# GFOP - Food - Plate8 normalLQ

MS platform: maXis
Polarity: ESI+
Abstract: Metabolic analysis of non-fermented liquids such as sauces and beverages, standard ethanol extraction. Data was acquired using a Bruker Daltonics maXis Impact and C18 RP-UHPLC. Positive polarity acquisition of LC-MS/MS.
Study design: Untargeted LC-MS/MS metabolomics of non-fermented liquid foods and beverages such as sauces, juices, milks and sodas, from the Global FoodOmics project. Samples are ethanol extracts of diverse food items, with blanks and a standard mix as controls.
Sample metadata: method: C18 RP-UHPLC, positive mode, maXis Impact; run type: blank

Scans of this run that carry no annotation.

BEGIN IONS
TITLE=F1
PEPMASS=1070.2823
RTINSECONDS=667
89.0609 4
123.1170 2
133.0866 15
177.1122 7
195.1243 3
245.2273 6
263.2365 9
264.2397 2
283.1765 3
307.2633 100
308.2663 24
309.2749 5
333.2807 3
351.2833 3
END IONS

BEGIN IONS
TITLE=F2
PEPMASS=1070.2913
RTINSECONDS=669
89.0598 4
133.0864 12
177.1121 7
195.1229 2
239.1468 3
245.2266 6
263.2374 9
283.1751 2
289.2515 2
307.2630 100
308.2670 24
309.2730 6
1067.7019 2
1068.7399 2
END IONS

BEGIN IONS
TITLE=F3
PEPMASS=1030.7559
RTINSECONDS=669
89.0596 3
133.0850 9
144.0785 3
177.1133 5
188.1022 2
245.2270 6
263.2370 13
264.2392 2
289.2538 3
307.2635 100
308.2668 22
309.2742 6
325.2755 2
351.2904 3
369.3033 2
1026.7034 5
1027.2225 5
1027.7161 2
END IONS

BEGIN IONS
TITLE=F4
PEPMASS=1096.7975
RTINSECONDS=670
89.0592 4
133.0869 11
177.1120 4
195.1232 3
245.2265 5
263.2368 8
289.2563 2
307.2636 100
308.2669 22
309.2758 6
333.2760 2
351.2901 3
1092.7698 8
1093.2725 9
1093.7788 5
END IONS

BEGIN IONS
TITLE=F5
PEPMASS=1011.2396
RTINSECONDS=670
89.0597 2
123.1171 2
133.0861 11
166.0923 2
177.1115 5
188.1034 3
221.1391 2
245.2263 4
263.2382 9
264.2414 3
307.2632 100
308.2668 23
309.2758 7
311.2956 2
333.2783 4
351.2854 3
1008.6737 3
1009.2044 3
1009.6938 4
END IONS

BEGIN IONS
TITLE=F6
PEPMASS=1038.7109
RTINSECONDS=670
89.0595 3
133.0862 15
144.0781 4
166.0908 6
177.1128 7
188.1035 4
195.1256 2
221.1409 3
245.2262 5
263.2354 8
305.2500 2
307.2630 100
308.2685 21
309.2766 4
351.2909 4
385.2646 3
746.4642 3
1034.7294 4
1035.2498 3
1036.2328 3
1036.7339 5
1038.7123 42
END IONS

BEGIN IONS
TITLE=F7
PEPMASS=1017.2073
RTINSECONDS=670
89.0602 3
133.0862 10
166.0885 3
177.1089 5
245.2262 7
263.2383 11
289.2512 2
307.2642 100
308.2668 22
309.2761 6
311.2945 2
325.2735 2
333.2817 2
351.2886 2
1014.7183 4
1015.2327 2
1017.2020 28
END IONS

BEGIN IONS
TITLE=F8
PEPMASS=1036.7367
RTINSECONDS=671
133.0859 12
144.0773 3
166.0927 5
177.1127 5
188.1057 3
195.1225 4
221.1387 4
232.1302 3
245.2253 5
263.2374 8
289.2511 3
307.2089 4
307.2628 100
308.2666 28
309.2736 6
351.2868 5
1032.7375 27
1033.2394 58
1033.7404 44
1034.2430 20
1034.7405 7
1036.7354 4
END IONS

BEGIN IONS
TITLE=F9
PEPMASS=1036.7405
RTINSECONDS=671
89.0598 6
133.0858 15
144.0798 4
166.0887 3
177.1132 7
188.1041 4
221.1380 3
245.2252 3
263.2383 9
289.2523 2
307.2637 100
308.2674 20
309.2779 6
311.2946 3
333.2792 3
351.2891 3
1032.7362 30
1033.2404 54
1033.7426 38
1034.2435 19
1034.7462 7
1036.7397 5
END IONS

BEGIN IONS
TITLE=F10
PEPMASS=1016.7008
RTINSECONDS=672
109.1032 2
133.0863 9
135.1195 2
144.0776 3
165.1654 2
166.0902 4
177.1113 6
188.1046 2
210.1153 3
245.2256 5
263.2375 8
289.2549 4
307.2635 100
308.2672 19
309.2781 3
311.2939 3
325.2721 2
333.2801 2
351.2867 3
1014.2150 2
1014.7161 4
1016.7010 25
END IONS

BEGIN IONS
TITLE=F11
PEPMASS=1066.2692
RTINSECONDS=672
89.0614 2
133.0864 13
177.1133 5
239.1486 2
245.2281 5
263.2390 10
283.1703 2
289.2548 2
307.2632 100
308.2673 20
309.2721 5
351.2881 4
1062.2258 4
1062.7316 3
1063.2450 3
1063.7520 4
1064.7617 4
END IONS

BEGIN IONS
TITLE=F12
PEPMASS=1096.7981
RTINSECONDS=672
89.0600 3
133.0864 11
177.1129 7
195.1238 3
245.2275 7
246.2312 2
263.2373 11
264.2397 2
283.1761 2
289.2533 3
307.2641 100
308.2672 25
309.2757 5
333.2776 4
351.2921 3
1092.2717 5
1092.7712 12
1093.2742 12
1093.7736 4
1096.8065 3
END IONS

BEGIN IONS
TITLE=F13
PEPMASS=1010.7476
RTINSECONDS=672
89.0610 4
95.0858 2
133.0862 11
144.0774 2
149.1310 3
166.0903 3
177.1123 7
221.1384 3
245.2270 5
263.2365 10
264.2443 2
289.2519 3
307.2635 100
308.2676 24
309.2745 5
333.2791 2
351.2907 3
1008.6863 4
1009.1822 3
END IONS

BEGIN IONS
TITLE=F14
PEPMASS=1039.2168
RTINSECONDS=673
89.0611 4
133.0862 16
144.0756 5
166.0906 9
177.1132 10
188.1038 6
195.1263 3
210.1170 3
245.2279 8
263.2379 11
264.2444 3
307.2628 100
308.2655 25
309.2771 5
351.2866 4
363.2493 4
746.4819 3
1036.2368 5
1036.7373 6
1037.2385 5
1037.7018 4
1039.2123 63
END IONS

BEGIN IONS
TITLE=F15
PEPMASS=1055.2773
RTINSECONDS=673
89.0596 4
133.0867 10
177.1130 6
195.1247 2
239.1487 3
245.2275 6
263.2354 7
264.2426 2
283.1762 3
289.2525 3
307.2626 100
308.2656 22
309.2791 4
333.2795 2
351.2873 4
1052.7205 3
1053.7357 2
END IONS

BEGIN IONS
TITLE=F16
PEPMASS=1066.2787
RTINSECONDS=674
133.0856 11
177.1123 4
195.1225 2
239.1470 2
245.2260 6
263.2373 9
264.2393 2
307.2637 100
308.2675 19
309.2737 5
351.2905 3
1062.2343 3
1062.7373 4
1063.2377 2
1063.7596 2
END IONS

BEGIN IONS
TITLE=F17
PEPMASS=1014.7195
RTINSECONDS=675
89.0607 4
95.0861 2
133.0856 11
144.0763 3
166.0910 3
177.1130 8
188.1030 3
210.1156 2
221.1376 3
245.2262 5
263.2381 8
264.2411 3
307.2632 100
308.2666 23
309.2754 5
351.2903 5
1010.7213 10
1011.2241 27
1011.7223 13
1012.2288 9
1012.7289 3
1014.7065 3
END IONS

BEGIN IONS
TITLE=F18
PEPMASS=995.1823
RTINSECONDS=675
89.0606 3
109.1001 3
133.0860 9
144.0775 4
166.0911 4
177.1133 8
188.1048 3
210.1170 3
245.2270 3
246.2323 2
263.2370 9
264.2373 3
307.2631 100
308.2669 20
309.2755 6
311.2940 5
319.2169 2
921.5281 2
992.1934 2
992.7126 3
993.2104 4
995.1862 39
END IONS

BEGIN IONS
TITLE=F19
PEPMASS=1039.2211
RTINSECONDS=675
89.0619 5
133.0858 14
144.0768 4
161.1314 3
166.0910 7
177.1135 7
210.1174 3
232.1266 3
245.2283 4
263.2361 7
289.2533 3
307.2632 100
308.2675 26
309.2729 4
351.2853 4
363.2420 4
439.3361 3
746.4711 5
1036.2334 4
1036.7372 7
1037.2289 4
1039.2136 67
END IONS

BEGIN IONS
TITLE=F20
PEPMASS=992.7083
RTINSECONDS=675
89.0601 3
95.0870 2
133.0855 10
144.0777 4
166.0917 3
177.1120 8
188.1013 4
245.2286 5
263.2374 8
264.2382 2
307.2631 100
308.2679 21
309.2740 6
311.2915 3
333.2820 3
351.2878 5
702.4413 2
988.7056 8
989.2018 10
989.7122 7
990.2134 3
992.7016 4
END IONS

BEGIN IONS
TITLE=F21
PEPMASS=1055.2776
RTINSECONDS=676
89.0599 3
95.0860 2
133.0865 16
177.1111 5
245.2269 7
263.2375 9
283.1738 2
307.2629 100
308.2654 25
309.2778 6
325.2733 2
333.2839 4
351.2903 2
1051.7094 2
1052.2279 3
END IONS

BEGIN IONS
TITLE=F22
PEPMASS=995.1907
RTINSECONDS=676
89.0594 3
109.1020 3
133.0857 13
144.0785 4
161.1308 3
166.0900 4
177.1107 7
188.1033 3
210.1155 2
221.1389 3
232.1320 2
245.2264 8
263.2384 9
307.2632 100
308.2664 21
309.2775 7
311.2943 4
333.2743 2
351.2914 2
992.2075 3
992.7032 4
995.1856 51
END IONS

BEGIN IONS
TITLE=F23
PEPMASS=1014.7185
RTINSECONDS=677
89.0614 4
95.0873 3
133.0867 16
144.0761 5
166.0889 5
177.1131 9
188.1040 3
245.2268 6
263.2369 10
264.2387 3
307.2638 100
308.2658 25
309.2755 8
351.2884 4
363.2470 3
724.4543 3
1010.7213 17
1011.2263 32
1011.7277 21
1012.2242 8
1012.7354 6
1014.7137 9
END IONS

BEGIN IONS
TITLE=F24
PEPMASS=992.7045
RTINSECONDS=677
89.0605 4
133.0862 10
166.0902 3
177.1132 6
188.1054 4
195.1225 2
210.1161 4
221.1399 3
245.2275 4
263.2363 8
289.2516 3
307.2636 100
308.2661 21
309.2729 4
311.2973 3
351.2912 3
702.4532 3
988.7083 4
989.2048 9
989.7078 5
990.2012 4
992.7003 3
END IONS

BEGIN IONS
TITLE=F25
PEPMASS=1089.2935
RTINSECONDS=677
133.0862 10
177.1118 6
195.1200 2
239.1482 2
245.2275 6
263.2371 11
283.1766 3
289.2554 2
305.2485 3
307.2633 100
308.2671 22
309.2765 3
333.2758 2
351.2909 3
395.3149 2
439.3395 2
783.0405 2
1085.7546 5
1086.2560 2
END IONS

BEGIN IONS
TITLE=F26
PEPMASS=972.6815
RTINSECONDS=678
89.0615 3
133.0861 11
144.0754 4
166.0899 3
177.1141 8
221.1358 4
245.2270 5
263.2372 7
283.1766 3
289.2576 3
307.2632 100
308.2684 20
309.2751 7
311.2958 9
680.4355 2
877.4965 3
970.1877 2
970.3273 3
970.6572 3
970.6978 4
970.9957 3
972.6718 30
END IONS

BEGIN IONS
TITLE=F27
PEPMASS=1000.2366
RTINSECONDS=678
89.0615 2
133.0863 7
137.1329 2
144.0775 3
165.1660 3
166.0893 3
177.1124 4
188.1068 3
245.2284 5
263.2381 9
289.2538 2
307.2638 100
308.2672 19
309.2756 4
351.2890 2
363.2460 3
995.6920 2
996.1907 12
996.6953 10
997.1944 5
998.7167 2
END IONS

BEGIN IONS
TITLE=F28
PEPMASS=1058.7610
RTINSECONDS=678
89.0612 3
133.0863 11
177.1135 4
245.2255 4
263.2357 7
289.2487 2
307.2626 100
308.2675 25
309.2723 4
351.2897 3
439.3377 2
760.5054 2
1054.7452 7
1055.2518 17
1055.7528 11
1056.2611 6
1056.7451 2
END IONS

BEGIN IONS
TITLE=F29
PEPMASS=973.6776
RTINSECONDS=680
89.0608 6
109.1027 3
133.0856 13
144.0766 5
166.0914 4
177.1121 11
188.1027 6
221.1385 3
245.2268 4
263.2377 7
289.2527 2
307.2633 100
308.2667 20
309.2742 6
311.2960 5
351.2929 2
833.4869 2
921.5265 2
970.1838 2
970.6656 4
971.7047 3
973.6766 42
END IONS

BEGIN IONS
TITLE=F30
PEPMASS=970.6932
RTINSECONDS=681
89.0594 4
133.0867 15
166.0902 3
177.1143 7
188.1031 4
245.2281 4
263.2352 7
307.2632 100
308.2674 22
309.2736 6
311.2975 3
351.2903 3
680.4340 3
691.4254 2
745.4237 2
921.5201 2
966.6929 5
967.1972 14
967.6974 9
968.2097 5
968.7037 2
970.6808 3
END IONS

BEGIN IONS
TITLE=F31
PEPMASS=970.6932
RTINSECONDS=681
89.0613 5
133.0855 14
144.0779 4
155.1011 3
166.0900 5
177.1130 10
188.1033 4
245.2281 5
263.2360 6
307.2631 100
308.2673 22
309.2708 4
311.2919 4
680.4342 4
681.4413 2
691.4171 3
831.5461 3
966.6947 5
967.2056 8
967.7031 8
968.1990 3
968.7067 3
END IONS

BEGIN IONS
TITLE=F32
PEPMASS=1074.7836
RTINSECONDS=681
133.0858 8
175.1481 2
177.1112 4
195.1205 3
245.2282 6
263.2357 11
264.2434 3
283.1749 3
289.2508 4
307.2635 100
308.2672 22
309.2722 6
341.2348 2
363.2484 2
1070.7596 7
1071.2623 6
1071.7589 3
END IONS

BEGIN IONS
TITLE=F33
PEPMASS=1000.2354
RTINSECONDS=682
89.0610 3
109.1016 3
133.0863 7
149.1317 3
165.1657 2
177.1107 5
245.2288 7
263.2368 11
264.2387 3
289.2525 2
307.2632 100
308.2667 20
309.2733 5
351.2883 2
369.2982 3
995.6902 3
996.1904 23
996.6948 13
997.1989 5
997.7087 4
END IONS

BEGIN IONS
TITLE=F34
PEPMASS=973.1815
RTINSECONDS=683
81.0702 3
89.0608 7
109.1026 3
133.0858 13
144.0770 7
166.0908 6
177.1121 8
188.1058 6
210.1138 3
245.2256 4
263.2361 6
307.2633 100
308.2669 21
309.2787 5
311.2915 3
680.4252 5
680.9375 3
970.1866 3
970.6962 7
970.9838 3
971.1995 4
973.1745 88
END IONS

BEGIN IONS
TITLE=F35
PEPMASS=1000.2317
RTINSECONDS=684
109.1023 3
123.1181 3
133.0862 11
166.0909 3
177.1089 5
177.1644 2
195.1213 4
245.2278 6
263.2378 18
289.2520 3
307.2633 100
308.2639 23
309.2774 7
325.2772 2
333.2735 2
341.2361 2
995.6913 3
996.1905 22
996.6896 23
997.1935 9
997.7134 6
998.1873 2
END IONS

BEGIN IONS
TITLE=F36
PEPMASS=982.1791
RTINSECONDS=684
89.0589 3
95.0874 3
133.0863 14
147.1178 4
166.0904 5
177.1124 8
188.1048 3
210.1128 4
221.1370 3
245.2273 7
263.2387 7
264.2369 3
289.2534 3
307.2637 100
308.2677 23
309.2783 5
702.9545 4
713.9570 3
979.7126 3
980.1779 3
980.6772 5
982.1780 54
END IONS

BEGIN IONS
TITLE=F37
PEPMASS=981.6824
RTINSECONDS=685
89.0611 4
95.0866 3
133.0862 13
144.0768 3
166.0894 8
175.0959 3
177.1131 6
188.1044 7
195.1255 4
232.1306 6
239.1506 3
245.2256 4
263.2375 8
289.2538 4
307.2633 100
308.2660 20
309.2750 5
333.2813 4
351.2872 3
702.4493 5
979.7045 4
981.6772 44
END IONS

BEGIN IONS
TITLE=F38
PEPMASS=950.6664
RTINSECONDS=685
89.0611 6
95.0863 2
109.1013 2
133.0847 20
137.1333 2
144.0764 4
155.0957 3
166.0902 6
177.1121 5
188.1039 5
245.2276 5
263.2352 8
307.2632 100
308.2673 23
309.2731 8
311.2920 3
341.2284 3
351.2902 3
658.4167 4
833.4739 2
948.6884 3
950.6611 50
END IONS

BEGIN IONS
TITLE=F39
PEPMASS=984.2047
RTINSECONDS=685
87.0454 3
89.0585 4
133.0857 13
144.0767 4
166.0899 5
177.1126 6
188.1057 5
189.1651 3
210.1147 3
245.2271 5
263.2402 11
307.2632 100
308.2709 16
309.2790 7
341.2328 3
713.9417 3
980.6891 4
981.1686 5
981.6781 47
982.1819 49
982.6813 31
984.1945 2
END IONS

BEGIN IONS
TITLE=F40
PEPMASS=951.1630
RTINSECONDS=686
89.0599 5
95.0863 2
109.1013 3
133.0874 18
144.0746 4
155.1018 3
166.0899 4
177.1109 10
188.1049 5
245.2257 7
263.2357 9
264.2401 4
307.2630 100
308.2659 29
309.2757 9
311.2899 5
658.9258 3
669.4015 3
789.4520 3
833.4797 2
877.5089 2
951.1601 78
END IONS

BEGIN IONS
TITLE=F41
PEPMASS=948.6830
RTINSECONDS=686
89.0591 4
97.1026 2
109.1005 3
123.1170 3
133.0871 13
144.0750 4
166.0933 3
177.1137 13
188.1058 3
245.2250 4
263.2393 6
289.2519 3
307.2632 100
308.2675 22
309.2776 6
311.2954 4
658.9230 2
669.9070 3
789.4451 2
945.6924 2
948.6716 3
END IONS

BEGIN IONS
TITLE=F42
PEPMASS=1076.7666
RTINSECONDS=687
133.0875 6
134.0895 2
163.1465 3
177.1104 5
195.1232 5
239.1469 2
245.2330 3
263.2364 9
264.2390 3
283.1730 3
307.2631 100
308.2670 24
333.2790 3
363.2399 2
395.3149 3
1073.7441 2
1076.7634 38
END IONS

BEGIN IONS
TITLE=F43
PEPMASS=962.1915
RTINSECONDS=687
89.0615 6
133.0874 17
166.0919 4
177.1118 6
177.1638 3
188.1016 5
210.1168 4
221.1401 3
245.2248 5
263.2405 3
307.2639 100
308.2660 23
309.1914 3
309.2688 5
333.2763 3
351.2883 3
691.4229 4
832.0549 3
959.1604 5
959.6609 65
960.1671 71
960.6658 51
END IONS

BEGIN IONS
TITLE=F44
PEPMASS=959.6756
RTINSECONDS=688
109.1012 2
133.0857 10
144.0767 6
166.0916 9
177.1118 7
188.1010 7
245.2247 5
263.2399 6
264.2376 3
289.2535 3
307.2632 100
308.2686 24
309.2729 5
319.2220 3
341.2345 3
351.2888 4
680.9423 5
833.4747 4
877.4827 2
955.9537 3
957.6713 3
959.6633 61
END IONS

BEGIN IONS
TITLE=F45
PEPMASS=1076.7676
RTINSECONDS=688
89.0580 2
133.0871 9
135.1199 3
149.1301 3
177.1093 5
195.1221 4
200.2341 3
221.1387 4
245.2236 9
263.2358 8
283.1762 3
305.2455 3
307.2634 100
308.2685 24
309.2754 3
325.2724 2
333.2773 2
351.2883 4
439.3447 2
777.9860 4
1074.7812 3
1076.7606 38
END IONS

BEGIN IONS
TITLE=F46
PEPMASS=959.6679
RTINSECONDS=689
89.0616 5
95.0851 3
133.0860 12
134.0911 2
144.0805 7
163.1475 3
166.0938 4
177.1136 10
188.1045 4
210.1137 3
232.1293 3
245.2255 6
263.2360 8
307.2628 100
308.2666 21
309.2756 6
333.2802 3
680.4341 3
831.5410 3
955.9756 4
957.6865 3
959.6621 64
END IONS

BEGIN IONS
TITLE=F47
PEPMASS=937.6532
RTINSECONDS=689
89.0602 4
133.0849 11
144.0775 4
166.0917 3
177.1129 5
188.1028 4
210.1173 4
245.2243 6
254.1443 3
263.2349 6
265.1595 3
283.2610 3
289.2516 4
307.2635 100
308.2648 20
309.2784 6
311.2934 4
351.2969 5
363.2335 3
658.4196 3
935.1481 3
937.6525 43
END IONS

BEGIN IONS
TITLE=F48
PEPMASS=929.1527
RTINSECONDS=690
83.0842 4
89.0599 7
95.0847 3
102.0697 5
133.0859 20
134.0936 4
144.0775 5
166.0911 6
177.1148 7
188.1063 3
221.1402 4
245.2292 8
263.2399 6
264.2388 3
307.2633 100
308.2679 23
309.2672 4
311.2940 3
351.2914 4
647.8978 4
927.6467 3
929.1483 72
END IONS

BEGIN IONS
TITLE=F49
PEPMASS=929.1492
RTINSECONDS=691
89.0610 3
133.0865 14
144.0778 4
151.1471 3
166.0902 3
177.1138 6
189.1641 3
221.1411 5
245.2251 5
263.2361 6
264.2419 3
276.1494 2
289.2522 3
307.2640 100
308.2662 19
309.2722 3
311.2903 2
636.4025 3
647.9034 6
701.3939 3
927.6398 3
929.1465 64
END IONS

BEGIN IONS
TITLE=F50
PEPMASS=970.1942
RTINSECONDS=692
89.0614 3
133.0865 14
166.0909 6
177.1112 4
188.1026 9
210.1139 3
245.2239 7
263.2333 9
283.1733 4
289.2562 4
307.2632 100
308.2682 25
309.2725 6
333.2829 3
341.2370 3
437.2309 3
680.4292 3
680.9430 4
681.4376 4
966.6783 4
967.7053 4
970.1806 4
END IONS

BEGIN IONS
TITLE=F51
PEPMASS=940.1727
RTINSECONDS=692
89.0613 4
95.0865 4
133.0849 13
147.1184 3
166.0900 8
177.1122 8
188.1054 5
245.2268 4
263.2357 5
307.2634 100
308.2665 19
309.2718 4
351.2980 4
669.4115 4
809.5358 4
937.1346 4
937.6468 62
938.1548 83
938.6546 48
END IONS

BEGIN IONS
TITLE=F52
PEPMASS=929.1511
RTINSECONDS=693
89.0619 4
121.1044 4
133.0871 9
166.0911 8
175.0966 3
177.1109 8
188.0968 3
245.2223 3
263.2383 8
307.2631 100
308.2667 19
309.2735 5
341.2267 3
611.4233 3
636.9045 3
647.3961 7
647.9102 6
701.3939 3
788.0146 3
789.4451 4
877.4978 3
929.1485 83
END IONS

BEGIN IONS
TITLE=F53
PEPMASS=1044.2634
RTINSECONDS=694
123.1197 2
133.0883 4
177.1091 3
239.1460 3
245.2254 4
263.2361 12
264.2377 3
289.2518 3
297.2041 3
307.2642 100
308.2632 21
309.2729 4
325.2822 2
351.2917 5
439.3426 3
963.6158 3
1040.2214 3
1041.7405 3
1042.7445 2
END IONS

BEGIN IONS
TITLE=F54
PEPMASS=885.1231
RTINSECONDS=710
89.0621 3
133.0847 7
165.0931 9
177.1120 5
195.1233 5
221.1401 3
245.2252 4
263.2327 4
307.2620 66
308.2649 14
309.2791 4
603.3683 4
701.3880 5
743.4913 7
743.9723 4
877.4994 10
878.5038 5
885.1202 100
END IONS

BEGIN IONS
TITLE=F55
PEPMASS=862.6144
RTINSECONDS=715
89.0596 5
123.1175 4
133.0896 13
144.0765 5
165.0947 5
166.0880 5
177.1124 6
188.1040 8
263.2381 14
307.2623 100
308.2672 24
430.4359 8
581.3550 9
721.4870 7
721.9806 5
833.4675 12
862.6094 76
END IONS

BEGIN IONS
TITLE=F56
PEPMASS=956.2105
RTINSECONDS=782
109.1017 3
123.1173 2
133.0846 2
152.1530 2
161.1320 2
175.1490 2
179.1416 2
245.2243 5
263.2386 14
307.2642 100
308.2678 20
309.2774 4
333.2792 3
351.2873 2
657.4653 2
831.5540 2
952.6787 2
953.1884 2
END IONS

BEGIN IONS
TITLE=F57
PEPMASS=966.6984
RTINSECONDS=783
81.0730 2
95.0877 2
133.0874 5
163.1454 2
165.1293 2
245.2288 6
246.2270 2
263.2376 12
264.2406 2
307.2632 77
308.2676 20
309.2765 6
321.2443 2
341.2290 4
601.4745 3
602.4854 2
677.4470 5
677.9603 2
817.5742 5
818.0777 3
964.6667 2
966.6967 100
END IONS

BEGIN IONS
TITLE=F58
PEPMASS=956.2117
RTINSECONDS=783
123.1182 2
133.0874 5
165.1636 2
177.1133 2
245.2286 9
263.2374 13
281.2486 2
289.2545 3
307.2633 100
308.2676 23
309.2754 3
310.2816 2
319.2169 2
END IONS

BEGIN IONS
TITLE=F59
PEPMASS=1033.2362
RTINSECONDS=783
121.0971 2
133.0878 7
161.1306 2
163.1472 2
175.1525 2
245.2279 5
263.2375 6
289.2540 2
307.2110 2
307.2638 75
308.2657 17
309.2739 5
319.2178 2
327.2040 2
743.9967 3
831.5491 2
919.6046 2
1029.6869 4
1030.7538 3
1031.2740 3
1031.7318 7
1033.2383 100
END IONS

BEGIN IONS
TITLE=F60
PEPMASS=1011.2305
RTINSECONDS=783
89.0606 2
97.1013 3
133.0870 11
151.1005 3
177.1156 3
195.1238 3
245.2327 4
263.2367 10
283.1768 2
289.2538 3
307.2641 100
308.2691 22
309.2737 8
333.2782 3
385.2564 2
409.2932 3
963.6282 3
1007.6469 6
1008.6526 7
1009.1974 3
1009.7042 5
1011.2248 89
END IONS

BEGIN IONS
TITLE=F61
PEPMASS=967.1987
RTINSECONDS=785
133.0862 3
135.1170 1
245.2251 5
263.2371 8
264.2394 2
281.2489 1
307.2633 62
308.2669 15
309.2786 4
657.4562 3
657.9543 1
677.4487 2
677.9533 1
817.5731 2
963.6325 2
964.6614 2
965.1828 1
965.6835 3
967.1989 100
END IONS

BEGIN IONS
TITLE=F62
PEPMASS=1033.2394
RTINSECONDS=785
123.1181 2
133.0865 5
149.1307 2
177.1129 3
195.1241 2
245.2276 4
263.2368 11
281.2454 2
305.2444 2
307.2635 81
308.2675 18
309.2748 4
351.2875 3
919.5939 2
1029.3459 3
1029.6890 4
1030.0288 3
1030.7075 2
1030.7515 2
1031.2173 3
1031.7257 3
1033.2380 100
END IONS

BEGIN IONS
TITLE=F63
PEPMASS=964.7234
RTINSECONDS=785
133.0867 6
177.1135 3
245.2270 9
263.2365 12
264.2393 3
281.2500 2
307.2635 100
308.2668 24
309.2749 5
333.2783 2
657.4517 2
677.4522 2
677.9485 3
817.5743 2
818.0767 3
END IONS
